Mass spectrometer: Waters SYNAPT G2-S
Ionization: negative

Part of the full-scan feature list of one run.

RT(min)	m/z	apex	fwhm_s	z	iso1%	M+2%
4.14	306.8648	1.5e2	11	-	-	-
4.14	186.9380	1.5e2	12	-	-	-
4.14	240.8686	1.4e2	31	-	-	-
4.14	397.8021	1.3e2	18	-	-	-
4.14	197.8920	1.1e2	19	-	-	-
4.14	203.9036	8.1e1	10	-	-	-
4.15	294.8884	2.6e2	7	-	-	-
4.15	178.9484	1.3e2	23	-	-	-
4.15	201.9881	1.2e2	11	-	-	-
4.17	166.9248	1.9e2	13	-	-	-
4.17	381.8349	1.5e2	19	-	-	-
4.17	240.9077	1.2e2	8	-	-	-
4.17	135.9153	5.0e1	6	-	-	-
4.19	247.8380	2.2e2	20	-	-	-
4.19	180.9221	2.1e2	51	-	-	-
4.19	321.8568	2.0e2	9	-	-	-
4.19	360.9083	1.5e2	15	-	-	-
4.19	291.8613	1.2e2	9	-	-	-
4.20	323.8343	1.6e2	15	-	-	-
4.20	294.8833	1.5e2	9	-	-	-
4.20	309.8702	1.3e2	12	-	-	-
4.20	264.8744	1.2e2	6	-	-	-
4.20	159.8928	1.0e2	9	-	-	-
4.20	376.8808	9.8e1	6	-	-	-
4.22	281.8326	9.4e1	9	-	-	-
4.22	120.9448	9.3e1	11	-	-	-
4.22	342.8127	8.0e1	10	-	-	-
4.24	261.8443	2.2e2	47	-	-	-
4.24	259.9936	1.6e2	5	-	-	-
4.24	452.8046	1.2e2	8	-	-	-
4.24	343.9128	1.2e2	35	-	-	-
4.24	245.8772	7.6e1	8	-	-	-
4.26	118.9659	2.1e2	7	-	-	-
4.26	245.8960	1.8e2	10	-	-	-
4.26	356.8292	1.3e2	27	-	-	-
4.26	377.8531	6.7e1	13	-	-	-
4.26	164.9434	5.5e1	8	-	-	-
4.27	345.8153	1.3e2	8	-	-	-
4.29	102.9564	1.8e2	46	-	-	-
4.29	292.9107	1.6e2	15	-	-	-
4.29	187.0068	1.5e2	30	-	-	-
4.29	118.9417	6.5e1	8	-	-	-
4.31	224.9373	1.7e2	8	-	-	-
4.31	238.8908	1.6e2	21	-	-	-
4.31	136.9316	1.5e2	17	-	-	-
4.31	427.8568	1.3e2	46	-	-	-
4.31	371.8409	1.0e2	18	-	-	-
4.31	190.9278	8.9e1	8	-	-	-
4.32	240.9064	1.4e2	6	-	-	-
4.32	208.9893	1.0e2	7	-	-	-
4.34	323.8388	1.5e2	5	-	-	-
4.34	246.8603	1.5e2	11	-	-	-
4.34	407.8487	1.3e2	18	-	-	-
4.34	264.8758	1.2e2	6	-	-	-
4.34	396.7907	1.1e2	17	-	-	-
4.34	247.8924	9.4e1	9	-	-	-
4.36	244.8786	2.0e2	7	-	-	-
4.36	219.8446	1.7e2	12	-	-	-
4.36	290.9344	1.6e2	9	-	-	-
4.36	459.8287	1.3e2	8	-	-	-
4.36	396.8473	9.7e1	7	-	-	-
4.36	186.9394	9.5e1	11	-	-	-
4.36	392.8410	6.8e1	8	-	-	-
4.38	328.8586	1.9e2	5	-	-	-
4.38	218.8665	1.8e2	6	-	-	-
4.38	185.8803	1.5e2	10	-	-	-
4.38	117.9287	1.4e2	13	-	-	-
4.38	270.8238	1.1e2	8	-	-	-
4.39	260.8833	1.9e2	23	-	-	-
4.39	172.9759	1.4e2	21	-	-	-
4.39	338.8149	9.4e1	8	-	-	-
4.42	248.9108	2.2e2	15	-	-	-
4.42	390.8300	1.7e2	26	-	-	-
4.42	136.9402	1.5e2	9	-	-	-
4.42	434.8689	1.5e2	23	-	-	-
4.42	276.8461	1.3e2	17	-	-	-
4.42	221.8422	1.1e2	29	-	-	-
4.42	122.0330	7.4e1	19	-	-	-
4.44	196.8853	1.4e2	15	-	-	-
4.44	588.8350	1.4e2	17	-	-	-
4.44	315.8234	9.9e1	8	-	-	-
4.44	435.8537	9.2e1	9	-	-	-
4.46	365.8073	1.5e2	21	-	-	-
4.47	247.8548	1.8e2	9	-	-	-
4.47	520.7842	1.6e2	13	-	-	-
4.47	207.9296	1.3e2	8	-	-	-
4.47	178.9762	1.1e2	19	-	-	-
4.47	234.8692	9.7e1	18	-	-	-
4.49	232.9214	2.5e2	18	-	-	-
4.49	210.9523	1.9e2	16	-	-	-
4.51	384.8793	2.2e2	9	-	-	-
4.51	330.8433	1.5e2	10	-	-	-
4.51	172.8805	1.4e2	25	-	-	-
4.51	250.8992	1.3e2	5	-	-	-
4.51	306.8544	1.3e2	13	-	-	-
4.51	359.8690	1.2e2	10	-	-	-
4.51	413.8008	1.1e2	18	-	-	-
4.51	400.8474	1.0e2	8	-	-	-
4.51	342.9476	9.3e1	6	-	-	-
4.51	292.9246	8.2e1	7	-	-	-
4.52	101.9406	1.7e2	10	-	-	-
4.52	376.8786	1.3e2	15	-	-	-
4.52	322.8540	1.1e2	17	-	-	-
4.52	375.8454	1.0e2	18	-	-	-
4.52	187.8806	1.0e2	32	-	-	-
4.52	391.8204	9.8e1	15	-	-	-
4.52	430.8644	6.6e1	6	-	-	-
4.54	191.0210	2.0e2	4	-	-	-
4.54	134.8947	1.6e2	12	-	-	-
4.54	162.8938	9.7e1	8	-	-	-
4.54	392.8535	9.5e1	7	-	-	-
4.54	281.9800	5.6e1	8	-	-	-
4.56	290.8847	1.5e2	14	-	-	-
4.56	191.0183	1.3e2	28	-	-	-
4.56	305.9167	1.0e2	9	-	-	-
4.56	381.8151	9.5e1	9	-	-	-
4.58	227.8843	1.9e2	9	-	-	-
4.58	328.8588	1.4e2	7	-	-	-
4.58	246.8649	1.2e2	13	-	-	-
4.59	260.8807	2.5e2	6	-	-	-
4.59	136.9239	1.9e2	14	-	-	-
4.59	206.9714	1.8e2	15	-	-	-
4.59	384.8155	1.4e2	13	-	-	-
4.59	230.9975	1.3e2	15	-	-	-
4.59	459.8138	1.2e2	18	-	-	-
4.59	234.9226	1.0e2	8	-	-	-
4.61	272.8806	1.5e2	9	-	-	-
4.61	323.8355	1.4e2	25	-	-	-
4.61	390.8392	1.4e2	9	-	-	-
4.61	207.9311	1.1e2	7	-	-	-
4.61	160.8928	9.2e1	18	-	-	-
4.61	135.0444	8.8e1	9	-	-	-
4.61	292.9151	8.3e1	8	-	-	-
4.61	166.8650	5.4e1	7	-	-	-
4.63	277.0037	2.3e2	9	-	-	-
4.63	317.8798	1.8e2	10	-	-	-
4.63	385.8738	1.4e2	12	-	-	-
4.63	424.8154	1.2e2	11	-	-	-
4.63	341.8471	1.2e2	16	-	-	-
4.63	342.9423	1.1e2	11	-	-	-
4.63	176.9607	7.8e1	8	-	-	-
4.63	156.9550	7.8e1	9	-	-	-
4.63	460.8389	7.2e1	12	-	-	-
4.64	261.8467	2.6e2	18	-	-	-
4.64	216.9061	2.4e2	12	-	-	-
4.64	378.9162	2.3e2	9	-	-	-
4.64	120.9372	1.9e2	9	-	-	-
4.64	176.8986	1.4e2	35	-	-	-
4.64	117.9285	1.1e2	12	-	-	-
4.64	489.8271	9.9e1	10	-	-	-
4.66	208.9884	1.5e2	22	-	-	-
4.66	328.8676	1.3e2	11	-	-	-
4.66	238.8783	1.2e2	15	-	-	-
4.66	203.9046	9.6e1	13	-	-	-
4.68	146.9392	1.7e2	7	-	-	-
4.68	245.8750	1.6e2	9	-	-	-
4.68	270.8926	1.2e2	10	-	-	-
4.68	156.8945	1.2e2	10	-	-	-
4.68	231.8686	7.7e1	9	-	-	-
4.70	180.9746	1.5e2	5	-	-	-
4.70	440.8906	1.2e2	6	-	-	-
4.70	390.8914	1.0e2	16	-	-	-
4.71	276.9457	1.6e2	9	-	-	-
4.71	166.9246	1.5e2	18	-	-	-
4.71	390.8285	1.4e2	19	-	-	-
4.71	407.8489	1.4e2	29	-	-	-
4.71	384.8118	1.2e2	14	-	-	-
4.71	120.9451	1.2e2	26	-	-	-
4.71	391.8272	1.1e2	9	-	-	-
4.71	149.0238	1.1e2	22	-	-	-
4.71	452.8062	8.7e1	11	-	-	-
4.71	287.8895	8.4e1	23	-	-	-
4.71	278.9098	8.2e1	8	-	-	-
4.71	102.9476	6.3e1	8	-	-	-
4.73	294.8905	2.4e2	18	-	-	-
4.73	343.9129	1.9e2	8	-	-	-
4.73	372.8994	1.7e2	13	-	-	-
4.73	178.9776	1.5e2	35	-	-	-
4.73	162.9549	1.2e2	26	-	-	-
4.73	324.8630	1.2e2	26	-	-	-
4.73	356.8330	1.2e2	10	-	-	-
4.73	221.8405	1.1e2	13	-	-	-
4.73	182.9090	1.0e2	24	-	-	-
4.73	270.8292	9.3e1	7	-	-	-
4.76	167.9181	2.6e2	7	-	-	-
4.76	279.8623	1.4e2	8	-	-	-
4.76	159.8926	1.1e2	14	-	-	-
4.76	374.8455	1.0e2	5	-	-	-
4.76	276.8460	9.9e1	9	-	-	-
4.78	187.0068	2.6e2	6	-	-	-
4.78	232.8727	2.4e2	13	-	-	-
4.78	452.8601	2.2e2	14	-	-	-
4.78	245.8931	2.0e2	10	-	-	-
4.78	248.9114	1.7e2	18	-	-	-
4.78	300.9068	1.4e2	18	-	-	-
4.78	329.8729	1.3e2	61	-	-	-
4.78	400.8483	8.5e1	12	-	-	-
4.79	208.9608	2.5e2	14	-	-	-
4.79	225.8681	1.5e2	71	-	-	-
4.79	446.8394	1.5e2	19	-	-	-
4.79	182.9535	1.2e2	36	-	-	-
4.79	459.8257	1.1e2	12	-	-	-
4.79	263.8414	8.6e1	9	-	-	-
4.79	191.0165	7.9e1	6	-	-	-
4.81	514.8309	1.5e2	17	-	-	-
4.81	292.9109	1.5e2	14	-	-	-
4.81	188.9252	1.1e2	8	-	-	-
4.81	117.9331	9.4e1	8	-	-	-
4.81	136.9400	7.5e1	8	-	-	-
4.83	244.8832	2.7e2	15	-	-	-
4.83	444.8639	1.6e2	27	-	-	-
4.83	218.8653	1.3e2	12	-	-	-
4.83	290.8826	1.3e2	17	-	-	-
4.83	292.9255	1.2e2	16	-	-	-
4.83	588.8346	9.4e1	9	-	-	-
4.84	390.8324	1.8e2	4	-	-	-
4.84	180.9228	1.6e2	7	-	-	-
4.84	452.8670	1.1e2	11	-	-	-
4.84	305.9151	1.0e2	17	-	-	-
4.86	281.8523	1.8e2	40	-	-	-
4.86	277.0009	1.6e2	24	-	-	-
4.86	326.8401	1.0e2	7	-	-	-
4.86	207.9313	1.0e2	12	-	-	-
4.86	413.8109	9.7e1	10	-	-	-
4.88	178.9469	1.6e2	16	-	-	-
4.88	489.8296	8.3e1	10	-	-	-
4.88	459.8311	7.3e1	18	-	-	-
4.90	240.8700	1.4e2	10	-	-	-
4.90	156.9554	1.1e2	6	-	-	-
4.91	322.8388	2.2e2	9	-	-	-
4.91	328.8637	2.0e2	10	-	-	-
4.91	520.8472	1.3e2	11	-	-	-
4.91	401.8356	1.3e2	18	-	-	-
4.91	282.8731	1.1e2	8	-	-	-
4.91	270.8273	9.2e1	7	-	-	-
4.91	224.9356	8.8e1	6	-	-	-
4.91	462.8191	8.3e1	12	-	-	-
4.93	264.8716	2.3e2	12	-	-	-
4.93	270.8913	1.7e2	20	-	-	-
4.93	297.8998	1.4e2	16	-	-	-
4.93	278.9147	1.2e2	12	-	-	-
4.93	318.8817	1.1e2	8	-	-	-
4.93	226.9676	1.1e2	16	-	-	-
4.93	245.8975	8.8e1	5	-	-	-
4.93	352.8521	8.2e1	10	-	-	-
4.95	170.8834	2.3e2	15	-	-	-
4.95	245.8765	1.6e2	24	-	-	-
4.95	397.8592	1.6e2	41	-	-	-
4.95	322.8541	1.5e2	14	-	-	-
4.95	227.8845	1.4e2	34	-	-	-
4.95	166.9106	1.4e2	12	-	-	-
4.95	520.8549	8.4e1	9	-	-	-
4.96	102.9711	2.7e2	37	-	-	-
4.96	281.8562	1.6e2	15	-	-	-
4.96	385.8741	1.4e2	12	-	-	-
4.96	340.8665	1.3e2	16	-	-	-
4.96	160.9763	1.2e2	10	-	-	-
4.96	263.8854	1.2e2	8	-	-	-
4.96	372.9003	1.1e2	4	-	-	-
4.96	155.9500	9.5e1	7	-	-	-
4.96	465.7948	8.4e1	10	-	-	-
4.96	433.8129	8.2e1	11	-	-	-
4.96	246.9895	6.7e1	6	-	-	-
4.96	268.8646	6.4e1	7	-	-	-
4.98	224.9399	1.8e2	10	-	-	-
4.98	136.9329	1.6e2	11	-	-	-
4.98	434.8719	1.1e2	8	-	-	-
5.00	452.8589	2.5e2	15	-	-	-
5.00	343.9146	1.8e2	17	-	-	-
5.00	390.8282	1.6e2	26	-	-	-
5.00	381.8340	1.4e2	26	-	-	-
5.00	391.8252	1.2e2	10	-	-	-
5.00	368.8882	9.7e1	4	-	-	-
5.00	365.8873	9.1e1	11	-	-	-
5.02	292.9274	1.7e2	8	-	-	-
5.02	148.8994	1.4e2	12	-	-	-
5.02	459.8141	8.5e1	13	-	-	-
5.03	328.8586	1.3e2	22	-	-	-
5.03	162.8925	8.6e1	11	-	-	-
5.03	165.9017	6.1e1	7	-	-	-
5.03	272.8848	5.6e1	8	-	-	-
5.05	238.8685	2.6e2	10	-	-	-
5.05	230.9556	1.5e2	11	-	-	-
5.05	198.9333	6.7e1	12	-	-	-
5.07	232.9211	2.7e2	9	-	-	-
5.07	278.9145	1.9e2	6	-	-	-
5.07	216.9040	1.8e2	10	-	-	-
5.07	365.8061	1.5e2	15	-	-	-
5.07	268.8684	1.4e2	8	-	-	-
5.07	295.8599	1.4e2	16	-	-	-
5.07	196.8857	1.3e2	39	-	-	-
5.07	377.8584	1.3e2	9	-	-	-
5.07	188.9257	1.1e2	15	-	-	-
5.07	341.8452	9.2e1	21	-	-	-
5.07	330.8374	8.8e1	14	-	-	-
5.10	349.8501	1.8e2	11	-	-	-
5.10	176.8987	1.4e2	13	-	-	-
5.10	208.9557	1.4e2	11	-	-	-
5.10	323.8370	1.3e2	16	-	-	-
5.10	120.9448	1.0e2	19	-	-	-
5.10	345.8177	1.0e2	8	-	-	-
5.11	162.9547	2.4e2	8	-	-	-
5.11	210.9525	2.3e2	10	-	-	-
5.11	317.8808	2.0e2	9	-	-	-
5.11	120.9373	2.0e2	8	-	-	-
5.11	191.0196	1.7e2	17	-	-	-
5.11	401.8273	8.9e1	12	-	-	-
5.13	322.9039	2.7e2	6	-	-	-
5.13	248.9590	1.7e2	26	-	-	-
5.13	208.9884	1.7e2	25	-	-	-
5.13	384.8155	1.3e2	12	-	-	-
5.13	306.8603	1.2e2	15	-	-	-
5.13	238.8903	1.2e2	14	-	-	-
5.13	214.9993	1.1e2	6	-	-	-
5.13	176.9027	1.0e2	13	-	-	-
5.13	276.9992	9.9e1	7	-	-	-
5.13	332.8556	6.8e1	5	-	-	-
5.15	264.8709	1.4e2	10	-	-	-
5.16	401.8332	1.4e2	8	-	-	-
5.16	272.8801	1.1e2	14	-	-	-
5.16	184.9037	8.1e1	9	-	-	-
5.18	440.8867	2.4e2	16	-	-	-
5.18	322.8559	1.4e2	8	-	-	-
5.18	186.9384	1.1e2	9	-	-	-
5.18	134.9589	8.8e1	10	-	-	-
5.18	186.8554	8.1e1	8	-	-	-
5.18	154.9138	6.6e1	9	-	-	-
5.20	514.8314	1.6e2	7	-	-	-
5.20	146.9383	1.5e2	21	-	-	-
5.20	263.8436	1.5e2	8	-	-	-
5.20	294.8823	1.3e2	10	-	-	-
5.22	232.8738	1.7e2	9	-	-	-
5.22	135.9148	1.1e2	16	-	-	-
5.22	396.8470	8.3e1	11	-	-	-
5.22	296.8783	7.4e1	5	-	-	-
5.23	201.9890	2.6e2	16	-	-	-
5.23	247.8529	1.3e2	13	-	-	-
5.23	468.8330	8.8e1	12	-	-	-
5.25	241.8825	2.6e2	6	-	-	-
5.25	229.8742	2.3e2	21	-	-	-
5.25	444.8643	1.5e2	21	-	-	-
5.25	216.9113	1.4e2	8	-	-	-
5.25	514.8939	1.1e2	6	-	-	-
5.27	187.8806	1.7e2	20	-	-	-
5.27	240.9092	1.3e2	22	-	-	-
5.27	247.8363	1.3e2	9	-	-	-
5.28	296.9494	1.7e2	6	-	-	-
5.28	378.8569	1.7e2	20	-	-	-
5.28	156.9558	1.5e2	13	-	-	-
5.28	226.8768	8.2e1	16	-	-	-
5.30	281.8533	2.3e2	18	-	-	-
5.30	151.8866	1.6e2	27	-	-	-
5.30	397.8607	1.5e2	8	-	-	-
5.30	218.8697	1.4e2	9	-	-	-
5.30	240.8680	1.3e2	12	-	-	-
5.30	158.9363	1.2e2	7	-	-	-
5.30	196.9107	8.3e1	5	-	-	-
5.32	317.8808	2.1e2	9	-	-	-
5.32	310.8796	1.6e2	12	-	-	-
5.32	172.8806	1.4e2	28	-	-	-
5.32	230.9562	1.2e2	5	-	-	-
5.32	178.9484	1.0e2	14	-	-	-
5.32	281.9764	7.0e1	4	-	-	-
5.34	232.9229	2.7e2	20	-	-	-
5.34	238.8796	1.6e2	4	-	-	-
5.34	278.9105	1.4e2	15	-	-	-
5.34	228.9809	1.4e2	16	-	-	-
5.34	407.8483	1.2e2	11	-	-	-
5.34	289.9364	9.9e1	10	-	-	-
5.34	512.8513	9.7e1	11	-	-	-
5.35	294.8877	2.5e2	10	-	-	-
5.35	224.9372	1.6e2	18	-	-	-
5.35	290.8832	1.4e2	13	-	-	-
5.35	328.8580	1.3e2	38	-	-	-
5.35	520.8507	1.2e2	16	-	-	-
5.35	427.8570	1.1e2	11	-	-	-
5.35	215.0004	1.1e2	8	-	-	-
5.35	209.9596	9.8e1	12	-	-	-
5.35	231.8731	9.2e1	9	-	-	-
5.35	134.8950	9.0e1	16	-	-	-
5.35	166.8658	8.0e1	15	-	-	-
5.37	238.8704	2.6e2	13	-	-	-
5.37	381.8318	1.6e2	33	-	-	-
5.37	117.9281	1.4e2	11	-	-	-
5.37	313.8468	1.3e2	11	-	-	-
5.37	306.8610	1.1e2	8	-	-	-
5.37	337.8692	6.5e1	10	-	-	-
5.39	378.9167	2.7e2	23	-	-	-
5.39	372.8999	2.2e2	16	-	-	-
5.39	322.9125	1.6e2	8	-	-	-
5.39	324.8594	1.3e2	12	-	-	-
5.39	176.9616	6.8e1	9	-	-	-
5.40	207.9321	1.8e2	12	-	-	-
5.40	332.8556	1.1e2	9	-	-	-
5.40	413.8075	9.1e1	17	-	-	-
5.43	321.8562	2.0e2	24	-	-	-
5.43	247.8933	1.7e2	11	-	-	-
5.43	491.8015	1.2e2	15	-	-	-
5.45	316.8805	2.1e2	8	-	-	-
5.45	308.8909	1.6e2	6	-	-	-
